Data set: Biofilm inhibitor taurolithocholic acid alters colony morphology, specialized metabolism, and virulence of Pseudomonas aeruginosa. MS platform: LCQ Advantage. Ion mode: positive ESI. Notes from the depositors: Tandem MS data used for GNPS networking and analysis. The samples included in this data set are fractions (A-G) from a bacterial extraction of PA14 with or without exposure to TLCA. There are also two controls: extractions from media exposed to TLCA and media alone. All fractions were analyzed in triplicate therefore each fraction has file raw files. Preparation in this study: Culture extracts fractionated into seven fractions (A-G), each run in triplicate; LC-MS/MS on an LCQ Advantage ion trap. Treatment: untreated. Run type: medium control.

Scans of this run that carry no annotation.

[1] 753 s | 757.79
266.74 : 7
280.95 : 9
282.61 : 7
298.39 : 100
354.76 : 6
358.47 : 8
428.76 : 32
502.09 : 10
502.77 : 58
757.92 : 10

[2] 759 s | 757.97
266.75 : 8
280.74 : 11
298.39 : 100
354.75 : 9
358.43 : 17
414.52 : 6
428.75 : 31
502.08 : 12
502.72 : 51
758.07 : 5

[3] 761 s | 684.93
354.77 : 10
355.73 : 5
358.56 : 17
359.43 : 15
428.14 : 3
428.79 : 100
429.75 : 71
666.43 : 6
683.01 : 5
684.90 : 9

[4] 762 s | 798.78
672.95 : 37
686.84 : 12
716.17 : 20
763.24 : 19
768.48 : 45
780.62 : 4
798.83 : 100

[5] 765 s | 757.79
266.70 : 8
280.78 : 23
282.64 : 11
296.92 : 11
298.30 : 100
344.48 : 4
358.33 : 28
414.81 : 9
428.82 : 62
502.65 : 60

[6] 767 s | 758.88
280.80 : 6
298.43 : 100
299.44 : 15
354.68 : 6
358.43 : 12
428.72 : 40
429.85 : 7
502.75 : 67
503.75 : 19
740.42 : 8

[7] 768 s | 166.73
104.79 : 4
106.64 : 4
120.82 : 3
134.65 : 6
138.61 : 4
148.06 : 5
148.78 : 47
149.67 : 5
152.52 : 10
166.76 : 100

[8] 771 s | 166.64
119.86 : 20
120.84 : 8
134.49 : 7
138.79 : 15
145.56 : 3
147.88 : 5
148.68 : 83
149.55 : 7
152.61 : 10
166.83 : 100

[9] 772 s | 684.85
284.74 : 4
354.73 : 11
355.59 : 5
358.49 : 23
359.59 : 5
428.00 : 4
428.79 : 100
429.71 : 44
666.51 : 6
684.77 : 7

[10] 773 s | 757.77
280.91 : 14
298.51 : 100
357.58 : 5
358.46 : 27
414.57 : 6
428.69 : 35
460.44 : 5
502.71 : 59
738.50 : 6
757.94 : 12

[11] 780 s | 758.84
280.91 : 11
297.58 : 9
298.48 : 93
299.49 : 13
358.46 : 21
428.74 : 41
429.77 : 10
502.73 : 100
503.78 : 25
740.53 : 13

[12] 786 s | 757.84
266.74 : 22
280.75 : 18
282.61 : 15
297.33 : 11
298.43 : 100
358.42 : 46
428.03 : 7
428.70 : 68
502.62 : 87
758.16 : 8

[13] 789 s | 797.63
400.71 : 35
546.00 : 13
595.91 : 26
753.20 : 4
767.37 : 100
778.48 : 11
789.75 : 22

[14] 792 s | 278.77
119.91 : 8
148.97 : 20
166.58 : 58
204.48 : 100
242.06 : 14
243.17 : 7
246.75 : 9
260.63 : 20
268.12 : 6
278.88 : 63

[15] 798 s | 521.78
297.49 : 5
333.64 : 6
351.14 : 7
365.37 : 2
377.58 : 2
394.63 : 4
395.61 : 56
409.61 : 100
521.85 : 15

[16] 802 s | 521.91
283.36 : 2
297.63 : 3
333.51 : 10
350.91 : 5
351.68 : 2
390.80 : 4
394.09 : 3
395.54 : 47
409.58 : 100
521.76 : 22

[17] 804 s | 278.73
112.35 : 27
148.77 : 77
166.64 : 100
196.16 : 20
204.00 : 70
204.71 : 97
242.66 : 34
260.54 : 66
261.82 : 32
278.86 : 68

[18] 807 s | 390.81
111.88 : 2
112.63 : 4
148.87 : 100
166.65 : 57
260.35 : 30
277.54 : 2
278.64 : 97

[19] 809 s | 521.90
297.60 : 2
333.63 : 8
336.94 : 2
351.03 : 6
365.25 : 3
395.49 : 35
409.59 : 100
521.80 : 11

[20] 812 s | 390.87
112.57 : 5
148.85 : 100
166.02 : 3
166.67 : 39
260.30 : 22
278.65 : 85

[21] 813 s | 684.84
298.41 : 3
354.80 : 10
355.79 : 4
358.45 : 16
359.58 : 14
428.72 : 100
429.76 : 31
460.61 : 4
666.52 : 7
684.82 : 8

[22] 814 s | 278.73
148.72 : 42
165.63 : 12
166.74 : 58
204.65 : 100
232.13 : 25
233.91 : 6
250.43 : 8
259.71 : 10
260.67 : 27
278.89 : 65

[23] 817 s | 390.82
112.50 : 4
148.86 : 100
166.61 : 51
260.01 : 15
260.61 : 13
277.88 : 5
278.65 : 76

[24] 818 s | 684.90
354.75 : 7
355.82 : 8
358.48 : 21
359.44 : 17
428.74 : 100
429.74 : 48
460.26 : 4
666.64 : 5
667.68 : 3
684.90 : 7

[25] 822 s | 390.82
112.26 : 3
148.88 : 100
162.78 : 3
166.04 : 2
166.65 : 42
260.02 : 19
260.64 : 9
278.65 : 79

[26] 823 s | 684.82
354.83 : 13
355.86 : 4
358.26 : 10
359.41 : 9
372.81 : 3
428.14 : 5
428.78 : 100
429.79 : 31
666.53 : 5
684.83 : 4

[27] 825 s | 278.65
136.80 : 9
148.77 : 42
166.58 : 86
194.55 : 16
204.56 : 82
220.64 : 9
259.51 : 20
260.36 : 77
266.42 : 18
278.88 : 100

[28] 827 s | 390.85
112.33 : 2
148.86 : 100
166.66 : 46
260.32 : 24
278.65 : 84

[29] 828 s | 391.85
112.55 : 7
148.88 : 77
166.65 : 34
259.39 : 6
260.40 : 69
278.63 : 100
279.73 : 4

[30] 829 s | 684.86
284.60 : 7
354.81 : 19
358.63 : 20
370.54 : 7
428.16 : 8
428.79 : 100
429.80 : 50
444.83 : 7
666.37 : 6
682.89 : 8

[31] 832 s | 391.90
112.53 : 8
148.89 : 77
166.67 : 28
258.37 : 3
259.46 : 11
260.35 : 62
278.64 : 100

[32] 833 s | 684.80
354.83 : 8
355.76 : 3
358.28 : 21
359.52 : 4
428.74 : 100
429.82 : 17
444.64 : 5
460.50 : 3
461.61 : 2
683.02 : 4

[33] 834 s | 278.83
148.76 : 23
166.59 : 33
203.92 : 18
204.53 : 100
220.92 : 8
222.37 : 5
246.91 : 22
260.81 : 20
261.70 : 7
278.90 : 42

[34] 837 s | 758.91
280.83 : 10
298.48 : 100
299.55 : 20
358.42 : 23
359.46 : 9
428.74 : 38
429.82 : 20
502.71 : 87
503.69 : 46
740.67 : 13

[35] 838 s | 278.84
120.01 : 4
148.84 : 37
166.54 : 67
180.67 : 4
188.73 : 4
202.99 : 4
204.48 : 100
242.36 : 6
260.65 : 7
278.76 : 20

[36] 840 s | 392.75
113.43 : 5
148.83 : 82
149.87 : 46
166.65 : 38
167.60 : 8
259.11 : 5
260.39 : 49
261.45 : 53
278.65 : 60
279.61 : 100

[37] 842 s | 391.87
112.40 : 4
148.84 : 62
166.67 : 24
259.31 : 6
260.33 : 52
278.64 : 100
358.73 : 2

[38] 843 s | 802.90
417.63 : 55
503.71 : 21
574.93 : 36
604.17 : 79
617.07 : 44
628.86 : 15
689.11 : 17
769.91 : 65
784.61 : 50
803.00 : 100

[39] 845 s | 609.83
238.45 : 11
284.67 : 10
298.61 : 5
354.78 : 100
370.66 : 5
372.18 : 6
385.88 : 8
494.16 : 3
576.76 : 6
609.89 : 23

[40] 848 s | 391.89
112.45 : 7
148.87 : 72
166.66 : 34
259.13 : 6
260.33 : 59
277.73 : 6
278.64 : 100

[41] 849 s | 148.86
72.54 : 2
85.92 : 3
100.51 : 5
107.92 : 3
116.47 : 8
130.68 : 6
131.76 : 5
132.75 : 5
134.33 : 7
148.82 : 100

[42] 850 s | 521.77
283.23 : 4
297.28 : 5
332.88 : 3
350.96 : 6
351.62 : 3
390.86 : 3
395.51 : 64
409.63 : 100
504.75 : 3
521.92 : 16

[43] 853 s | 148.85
72.74 : 3
85.71 : 2
100.71 : 2
115.92 : 5
116.69 : 8
129.90 : 3
130.56 : 10
131.61 : 2
134.61 : 4
148.81 : 100

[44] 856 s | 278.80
148.77 : 45
149.77 : 7
166.44 : 63
204.52 : 100
230.42 : 6
234.84 : 11
235.85 : 12
241.38 : 15
246.85 : 17
278.94 : 48

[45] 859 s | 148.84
85.92 : 2
101.87 : 2
104.65 : 1
115.25 : 2
116.63 : 7
130.57 : 9
131.83 : 5
132.75 : 1
134.43 : 7
148.89 : 100

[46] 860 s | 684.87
284.77 : 3
298.48 : 3
354.73 : 9
358.41 : 21
359.35 : 14
370.68 : 3
428.75 : 100
429.70 : 45
666.50 : 4
684.75 : 9

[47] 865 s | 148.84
85.74 : 4
106.31 : 2
116.50 : 8
117.63 : 2
124.35 : 2
125.87 : 2
130.67 : 11
132.71 : 3
134.09 : 4
148.80 : 100

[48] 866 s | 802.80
430.06 : 62
559.98 : 21
589.72 : 15
673.91 : 18
676.18 : 12
686.79 : 44
704.86 : 20
713.62 : 25
801.17 : 65
803.10 : 100

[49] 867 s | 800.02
378.57 : 32
441.96 : 24
553.62 : 100
589.79 : 30
645.52 : 37
653.69 : 24
668.51 : 29
753.41 : 36
766.92 : 76
800.26 : 59

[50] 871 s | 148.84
92.65 : 1
104.49 : 2
116.54 : 5
120.49 : 1
122.09 : 3
130.80 : 5
132.68 : 2
134.60 : 5
148.81 : 100

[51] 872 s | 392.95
148.85 : 61
149.83 : 46
166.64 : 26
167.66 : 18
168.83 : 7
260.49 : 35
261.47 : 46
278.58 : 34
279.68 : 100
280.62 : 7

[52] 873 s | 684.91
298.24 : 6
354.77 : 17
355.76 : 5
358.49 : 29
359.50 : 7
428.76 : 100
429.80 : 61
445.68 : 4
460.41 : 4
684.92 : 8

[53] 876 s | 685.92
298.30 : 5
354.67 : 15
355.79 : 7
358.51 : 29
359.42 : 8
360.56 : 24
428.78 : 77
429.79 : 100
430.77 : 100
685.81 : 16

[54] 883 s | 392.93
112.54 : 12
148.85 : 83
149.89 : 47
166.68 : 26
167.61 : 19
260.36 : 47
261.38 : 44
278.67 : 49
279.70 : 100
280.80 : 12

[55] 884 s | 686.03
354.78 : 11
355.62 : 10
356.73 : 12
358.38 : 19
359.42 : 10
360.45 : 25
428.85 : 87
429.80 : 61
430.74 : 100
685.82 : 40

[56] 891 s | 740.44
348.47 : 17
580.92 : 16
665.56 : 22
717.73 : 100
722.11 : 19

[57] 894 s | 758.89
280.88 : 12
298.46 : 100
299.43 : 17
358.29 : 17
359.40 : 13
428.72 : 36
429.71 : 8
502.64 : 96
503.70 : 18
740.51 : 15

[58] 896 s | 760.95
298.53 : 91
299.51 : 60
300.49 : 61
428.71 : 30
429.92 : 30
430.79 : 65
502.69 : 44
503.76 : 50
504.71 : 100
742.71 : 32

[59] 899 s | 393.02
112.59 : 10
148.81 : 100
149.92 : 43
166.58 : 28
167.67 : 29
260.43 : 54
261.47 : 62
278.62 : 63
279.64 : 94
280.66 : 16

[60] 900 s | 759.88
298.51 : 100
299.54 : 60
300.55 : 25
428.84 : 46
429.79 : 45
430.75 : 23
502.78 : 54
503.68 : 97
504.69 : 37
741.58 : 23

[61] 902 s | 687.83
356.79 : 9
359.58 : 9
360.51 : 10
361.21 : 10
428.73 : 23
429.78 : 32
430.73 : 100
431.68 : 66
432.71 : 17
669.41 : 10

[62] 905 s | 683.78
238.38 : 2
284.65 : 5
354.76 : 12
357.73 : 3
358.47 : 26
428.75 : 100
444.75 : 3
460.46 : 2
683.73 : 7

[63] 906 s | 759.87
298.51 : 97
299.58 : 51
300.47 : 24
358.58 : 18
428.75 : 45
429.80 : 48
430.70 : 20
502.79 : 44
503.71 : 100
504.69 : 52

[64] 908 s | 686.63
354.85 : 7
356.73 : 6
358.46 : 14
359.56 : 8
360.48 : 11
428.77 : 37
429.76 : 30
430.76 : 100
446.88 : 8
668.44 : 10

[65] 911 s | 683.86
298.48 : 3
354.78 : 14
358.42 : 29
428.71 : 100
683.81 : 15

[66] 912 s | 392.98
148.91 : 74
149.93 : 33
166.74 : 20
167.66 : 24
259.61 : 18
260.51 : 53
261.44 : 60
278.72 : 43
279.67 : 100
280.62 : 18

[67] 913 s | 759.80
280.96 : 18
298.48 : 100
299.55 : 55
300.53 : 15
359.34 : 18
428.75 : 30
429.79 : 42
502.85 : 58
503.76 : 68
504.66 : 28

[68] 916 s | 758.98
280.86 : 16
298.43 : 100
299.57 : 29
354.77 : 11
358.44 : 23
428.81 : 46
429.75 : 13
502.72 : 89
503.78 : 29
759.02 : 9

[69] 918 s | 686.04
354.77 : 14
356.77 : 12
358.53 : 15
359.60 : 9
360.50 : 17
428.80 : 70
429.81 : 56
430.78 : 100
446.77 : 6
685.79 : 37

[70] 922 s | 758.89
280.82 : 11
297.80 : 9
298.50 : 81
299.51 : 20
358.43 : 10
428.71 : 53
429.71 : 17
502.70 : 100
503.74 : 35
740.59 : 20

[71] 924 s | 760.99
298.66 : 95
299.51 : 64
300.56 : 38
428.76 : 35
429.76 : 37
430.68 : 58
502.76 : 33
503.68 : 55
504.71 : 100
505.80 : 33

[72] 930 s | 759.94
298.54 : 100
299.53 : 60
300.49 : 26
358.44 : 16
428.74 : 35
429.77 : 34
430.81 : 17
502.75 : 48
503.70 : 91
504.62 : 43

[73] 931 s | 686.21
354.74 : 7
356.78 : 7
358.45 : 20
359.57 : 9
360.41 : 9
428.81 : 40
429.78 : 38
430.74 : 100
668.62 : 4
685.85 : 60

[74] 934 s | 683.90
354.73 : 14
358.38 : 24
372.38 : 3
428.75 : 100
666.51 : 3
683.79 : 18

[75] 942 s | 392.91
148.88 : 99
149.86 : 48
150.90 : 10
166.60 : 43
167.67 : 28
260.39 : 56
261.39 : 71
278.75 : 64
279.66 : 100
280.57 : 10

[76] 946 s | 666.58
474.11 : 24
508.72 : 13
524.17 : 31
526.22 : 8
554.75 : 9
630.15 : 19
638.60 : 28
657.23 : 100

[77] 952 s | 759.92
298.49 : 100
299.54 : 42
300.55 : 19
358.44 : 27
428.71 : 32
429.72 : 29
430.70 : 19
502.70 : 54
503.77 : 58
504.75 : 31

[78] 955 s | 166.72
106.59 : 3
108.65 : 3
120.72 : 5
134.42 : 5
137.66 : 4
148.73 : 66
149.66 : 7
152.55 : 14
164.99 : 6
166.80 : 100

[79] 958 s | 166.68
96.84 : 5
106.84 : 4
119.87 : 4
120.89 : 6
122.74 : 5
133.70 : 5
134.61 : 6
148.69 : 71
152.46 : 21
166.92 : 100

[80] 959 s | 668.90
407.97 : 15
546.56 : 18
610.66 : 13
618.59 : 100
642.50 : 25
645.31 : 52
660.98 : 12
669.27 : 65

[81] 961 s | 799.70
380.57 : 17
406.91 : 100
440.93 : 25
445.25 : 60
670.68 : 32
686.56 : 32
739.94 : 13
755.11 : 18
780.54 : 19
799.93 : 10

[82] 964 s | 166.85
104.84 : 12
106.58 : 7
119.90 : 10
134.64 : 18
138.71 : 13
148.72 : 56
149.71 : 12
152.43 : 10
165.06 : 11
166.85 : 100

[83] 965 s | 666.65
302.58 : 53
480.88 : 40
539.61 : 64
601.94 : 93
648.85 : 9
666.31 : 49
667.04 : 100

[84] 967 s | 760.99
298.56 : 98
299.50 : 47
300.47 : 48
428.78 : 49
429.82 : 28
430.72 : 33
502.61 : 26
503.71 : 41
504.75 : 100
742.52 : 29

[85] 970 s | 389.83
359.68 : 12
362.21 : 13
375.81 : 8
378.15 : 55
390.01 : 100

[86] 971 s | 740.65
551.08 : 14
591.46 : 86
592.41 : 24
628.11 : 100
676.31 : 77
678.17 : 39
694.38 : 27
705.73 : 84
721.81 : 49

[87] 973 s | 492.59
268.58 : 26
378.71 : 100
379.65 : 79
398.30 : 26
404.71 : 37
418.69 : 36
428.55 : 43
460.76 : 23
462.62 : 48
492.76 : 55

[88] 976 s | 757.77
266.72 : 16
282.45 : 17
297.17 : 12
298.36 : 100
340.76 : 13
358.37 : 33
414.90 : 17
428.76 : 51
502.00 : 16
502.74 : 81

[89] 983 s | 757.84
266.57 : 10
280.86 : 7
284.55 : 5
298.51 : 100
344.46 : 8
358.27 : 20
414.64 : 7
428.64 : 47
502.64 : 91
598.99 : 8

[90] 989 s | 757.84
282.38 : 12
284.49 : 6
297.75 : 14
298.48 : 100
354.88 : 8
358.30 : 38
414.74 : 12
428.78 : 45
502.68 : 81
757.87 : 21

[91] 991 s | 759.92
298.57 : 100
299.57 : 46
300.44 : 22
428.74 : 28
429.74 : 46
430.68 : 16
502.72 : 39
503.69 : 62
504.75 : 29
741.53 : 14

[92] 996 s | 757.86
238.42 : 7
266.61 : 12
284.58 : 9
298.40 : 100
342.14 : 7
354.94 : 6
358.44 : 28
414.80 : 6
428.72 : 37
502.71 : 56

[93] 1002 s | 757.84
266.67 : 14
280.95 : 15
297.82 : 11
298.47 : 100
354.75 : 9
358.44 : 39
414.73 : 12
428.70 : 55
502.60 : 66
711.71 : 9

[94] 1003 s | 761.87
298.47 : 41
299.51 : 100
300.51 : 49
429.82 : 32
430.78 : 36
431.85 : 58
503.47 : 36
504.66 : 66
505.76 : 70
506.59 : 27

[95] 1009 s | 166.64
104.57 : 7
119.64 : 11
120.53 : 6
124.81 : 3
134.61 : 10
138.76 : 4
148.69 : 73
149.55 : 5
152.46 : 3
166.82 : 100

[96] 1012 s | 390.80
112.65 : 3
148.86 : 100
166.63 : 44
260.35 : 21
277.78 : 2
278.63 : 70

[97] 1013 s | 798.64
577.06 : 38
589.80 : 70
613.06 : 37
622.61 : 100
640.87 : 72
681.17 : 31
693.30 : 31
754.21 : 93
760.11 : 50
779.72 : 31

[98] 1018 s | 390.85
112.51 : 4
148.87 : 100
164.92 : 3
166.62 : 47
259.79 : 4
260.44 : 21
277.77 : 2
278.63 : 92

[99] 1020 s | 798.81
442.88 : 100
589.47 : 67
610.41 : 36
620.24 : 99
685.81 : 32
724.04 : 27
738.71 : 40
752.04 : 23
783.69 : 84
784.97 : 82

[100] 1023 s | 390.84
112.53 : 5
148.84 : 100
166.61 : 51
259.28 : 4
260.43 : 21
278.63 : 75
